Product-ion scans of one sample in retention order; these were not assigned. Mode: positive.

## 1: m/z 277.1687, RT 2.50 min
69.054 13
70.048 45
86.082 71
110.012 23
121.919 12
125.063 22
137.059 13
139.077 11
153.053 15
167.076 100
183.149 61
184.104 31
187.051 15
195.078 29
196.053 50
209.140 23
211.147 25
212.103 93
220.136 12
229.164 12
239.133 16
264.138 11

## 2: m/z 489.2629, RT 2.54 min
102.024 10
116.068 19
120.071 27
136.069 19
138.083 9
154.072 18
183.141 32
188.134 9
201.105 16
211.143 22
217.127 26
229.151 39
233.126 69
241.166 9
245.125 100
246.128 16
261.127 20
263.145 11
344.188 13
360.184 18
376.202 13
416.328 12

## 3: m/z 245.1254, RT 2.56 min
70.046 10
91.036 12
92.036 6
98.045 19
99.052 14
103.043 22
112.013 15
120.073 83
121.075 13
125.063 13
126.071 6
127.060 7
131.036 6
137.066 9
153.056 18
154.066 100
158.086 7
172.110 14
173.105 9
217.133 18
235.112 6
245.124 16

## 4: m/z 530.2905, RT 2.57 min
70.048 10
120.074 9
127.076 21
155.075 21
167.082 7
185.163 7
205.076 6
225.080 6
227.117 7
229.150 100
230.154 26
245.125 11
249.105 8
253.765 8
286.175 17
294.364 6
302.144 7
347.129 9
383.222 12
394.219 8
416.157 7
458.207 7

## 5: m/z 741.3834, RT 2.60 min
70.049 28
155.075 37
183.144 40
217.131 33
230.112 100
240.172 29
245.125 40
252.129 26
253.127 18
302.147 34
337.224 43
338.224 34
365.212 58
366.222 18
371.209 13
440.246 18
484.290 74
485.288 14
512.287 86
513.286 47
514.297 25
594.314 44

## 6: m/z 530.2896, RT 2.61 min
120.071 10
127.068 4
155.076 25
165.062 8
173.118 3
202.111 4
217.127 16
218.130 4
229.150 100
230.151 14
245.121 6
249.045 4
251.152 4
269.152 9
286.174 4
302.153 5
337.222 4
338.215 4
376.217 4
382.662 4
383.214 7
387.239 4

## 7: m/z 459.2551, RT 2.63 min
70.047 26
120.074 3
126.045 6
169.128 45
170.133 5
195.112 6
197.124 23
198.128 3
217.131 4
239.093 3
251.136 3
263.137 100
264.140 19
346.193 4
348.200 9
360.193 78
361.188 14
364.214 9

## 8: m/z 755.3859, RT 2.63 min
70.045 7
156.072 8
183.140 11
184.107 15
199.105 7
211.136 14
212.101 64
229.154 100
230.151 19
245.118 8
283.155 8
309.141 9
316.155 10
326.185 8
360.175 9
366.124 7
423.221 18
440.246 51
441.251 12
485.117 7
528.235 9
755.387 8

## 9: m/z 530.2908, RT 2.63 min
70.047 5
106.043 4
127.075 17
128.083 5
155.076 41
156.074 6
171.103 4
183.141 10
217.129 8
229.152 100
230.156 18
245.127 13
256.137 4
257.127 4
270.142 4
286.180 18
302.155 4
346.656 4
383.234 24
384.235 4
385.245 5
393.213 5

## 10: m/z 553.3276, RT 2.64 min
70.048 11
116.057 4
132.097 4
143.098 5
164.072 5
197.122 6
200.135 9
211.139 6
212.091 7
213.121 6
228.134 4
229.152 91
230.157 14
244.136 11
245.128 7
285.186 5
326.208 100
327.215 16
344.188 13
347.190 6
360.111 4
369.155 4

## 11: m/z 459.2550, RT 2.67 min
70.049 13
72.065 4
98.045 4
126.050 8
136.101 4
169.128 32
170.137 4
195.103 6
197.125 11
213.116 6
217.128 6
239.094 4
263.138 100
264.141 15
318.220 9
328.215 4
342.184 5
349.128 4
360.190 69
361.191 10
364.225 5
372.211 4

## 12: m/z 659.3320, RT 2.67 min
120.070 6
126.042 7
141.096 30
169.091 32
199.105 20
211.132 9
217.129 7
227.097 47
229.134 8
245.122 11
248.131 8
298.149 6
299.164 5
316.162 22
327.177 6
344.183 100
345.193 12
349.688 5
421.232 6
491.247 18
492.245 9
543.256 7

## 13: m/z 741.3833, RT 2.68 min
120.074 15
155.076 53
183.148 29
211.141 22
213.078 12
230.111 100
240.168 21
245.122 23
252.132 13
337.223 23
338.237 11
365.219 41
399.209 18
415.236 16
446.347 13
467.272 13
484.290 44
512.287 78
513.291 14
577.289 11
594.325 12
741.392 58

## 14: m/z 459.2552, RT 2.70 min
70.049 13
98.046 14
124.103 4
126.046 5
141.130 4
153.120 5
156.160 4
167.106 4
169.127 38
170.131 5
197.127 17
229.149 4
263.137 100
264.143 18
265.146 5
273.963 4
294.190 4
319.121 4
360.189 69
361.195 13
362.197 11
364.224 7

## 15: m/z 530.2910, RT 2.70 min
70.047 7
120.071 7
127.078 18
155.074 23
183.143 5
217.132 22
218.129 5
229.152 100
230.155 17
245.124 9
268.170 4
284.140 5
286.173 14
287.179 4
302.147 8
365.211 5
383.227 25
530.284 5

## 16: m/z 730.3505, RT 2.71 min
147.102 22
217.137 25
218.137 11
226.159 20
227.136 7
241.130 7
244.162 100
245.147 9
277.127 7
326.200 7
340.131 21
343.198 9
346.157 7
380.147 8
391.231 8
459.210 10
460.188 8
461.278 7
463.682 8
488.273 19
581.324 7
730.361 25

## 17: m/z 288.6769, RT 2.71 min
70.046 14
86.081 28
95.045 10
107.046 9
110.061 83
111.064 7
116.060 7
123.047 10
125.085 8
154.001 9
166.054 11
168.040 10
170.046 7
171.070 9
178.130 63
206.095 9
211.145 9
223.152 100
224.156 25
233.132 7
234.128 9
251.144 30

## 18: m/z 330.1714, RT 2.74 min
70.048 65
72.065 18
84.032 16
120.072 53
137.064 19
138.090 11
139.081 14
141.095 100
142.089 12
148.074 12
151.080 19
158.101 12
169.089 96
183.107 28
199.106 50
217.130 68
218.137 25
244.140 11
245.119 50
270.165 25
298.153 74
299.156 16

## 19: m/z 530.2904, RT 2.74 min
70.047 5
120.071 8
127.078 15
155.076 35
166.054 4
183.138 6
217.130 7
229.153 100
230.152 16
232.111 4
240.169 5
245.130 8
246.133 4
284.135 5
286.178 11
302.149 7
303.158 4
337.227 4
380.159 3
383.229 13
384.230 6
393.204 4

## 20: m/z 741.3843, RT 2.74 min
155.073 55
183.145 28
212.100 14
217.128 13
230.109 80
240.175 22
245.126 26
252.139 13
268.166 34
285.194 15
302.155 23
337.228 52
338.225 13
365.214 81
399.200 28
440.247 14
484.284 42
497.262 16
512.280 100
513.290 34
514.284 12
741.394 92

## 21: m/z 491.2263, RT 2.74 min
86.081 7
104.043 43
120.073 22
146.014 6
169.144 7
181.095 8
201.102 39
217.130 66
229.096 57
239.077 6
245.125 59
246.129 15
263.138 28
264.135 11
328.165 12
358.173 9
361.197 9
376.168 100
378.173 8
381.652 7
394.156 11
473.248 8

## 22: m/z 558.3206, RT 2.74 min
70.047 5
167.112 4
171.142 9
195.110 7
196.114 3
229.157 3
263.137 70
264.142 17
360.191 100
361.191 24

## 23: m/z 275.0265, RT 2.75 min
88.943 4
100.006 4
106.970 4
123.004 8
125.007 5
134.069 4
137.001 13
138.961 5
139.028 3
144.079 4
155.062 4
155.989 6
159.061 4
174.034 4
190.027 4
190.977 4
209.121 4
217.039 3
231.056 5
250.022 4
260.007 6
275.027 100

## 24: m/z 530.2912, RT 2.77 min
70.048 4
120.071 8
127.076 22
155.074 33
183.143 6
217.130 7
218.139 5
229.152 100
230.150 12
245.126 11
255.106 3
284.138 8
286.173 15
302.147 6
319.656 3
337.233 3
383.226 13
384.230 5
399.199 4
411.928 3

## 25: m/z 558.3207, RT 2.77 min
126.042 10
167.105 5
171.141 4
195.108 7
199.142 8
229.151 4
233.131 3
263.137 88
264.142 19
326.208 3
360.190 100
361.192 20

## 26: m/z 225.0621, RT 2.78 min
116.043 7
120.032 9
130.038 8
146.052 10
152.041 23
153.038 16
155.070 6
156.965 8
160.023 7
170.055 9
171.046 23
177.108 11
178.028 17
179.053 100
179.145 4
180.061 10
181.074 23
190.026 9
191.029 12
197.067 10
207.049 68
225.065 35

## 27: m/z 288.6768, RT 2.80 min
70.047 16
83.047 11
93.029 9
108.034 12
110.060 92
132.074 16
136.074 8
138.119 8
149.103 7
164.071 10
166.053 8
174.108 9
178.130 100
181.099 8
188.132 8
202.100 10
205.148 8
206.125 20
209.129 9
223.152 50
251.150 23
252.152 13

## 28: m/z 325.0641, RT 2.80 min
82.053 6
95.051 6
120.034 12
144.046 6
146.018 46
160.038 7
161.007 6
163.035 6
169.123 8
172.034 36
174.027 8
175.012 8
179.115 5
181.048 13
190.027 100
191.032 5
192.044 10
205.044 6
206.025 5
212.015 7
217.132 10
325.068 7

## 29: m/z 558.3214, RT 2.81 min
70.047 4
167.114 6
171.149 8
177.090 4
195.103 13
199.139 14
227.203 4
229.147 7
233.043 4
263.135 100
264.140 5
265.129 4
287.135 3
330.237 3
341.197 4
351.990 3
360.188 78
361.188 26
395.192 3
396.853 3
463.720 3
532.210 3

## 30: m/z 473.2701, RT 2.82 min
70.047 21
110.064 11
149.064 7
151.024 5
153.129 7
165.093 6
180.106 5
183.138 6
184.132 6
198.905 7
217.130 36
229.071 6
229.150 100
230.150 16
245.122 5
247.043 5
360.181 7
376.240 6
384.177 5
391.236 5
394.824 5
400.238 6

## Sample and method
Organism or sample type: Pseudomonas aeruginosa
MS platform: microTOF LC
Preparation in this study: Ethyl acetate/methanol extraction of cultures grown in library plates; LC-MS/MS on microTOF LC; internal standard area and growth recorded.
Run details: strain: PA14; extract: ethyl acetate/methanol; genotype: transposon insertion mutant from library
Dataset: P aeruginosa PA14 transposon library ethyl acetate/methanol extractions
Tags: proteomics
Repository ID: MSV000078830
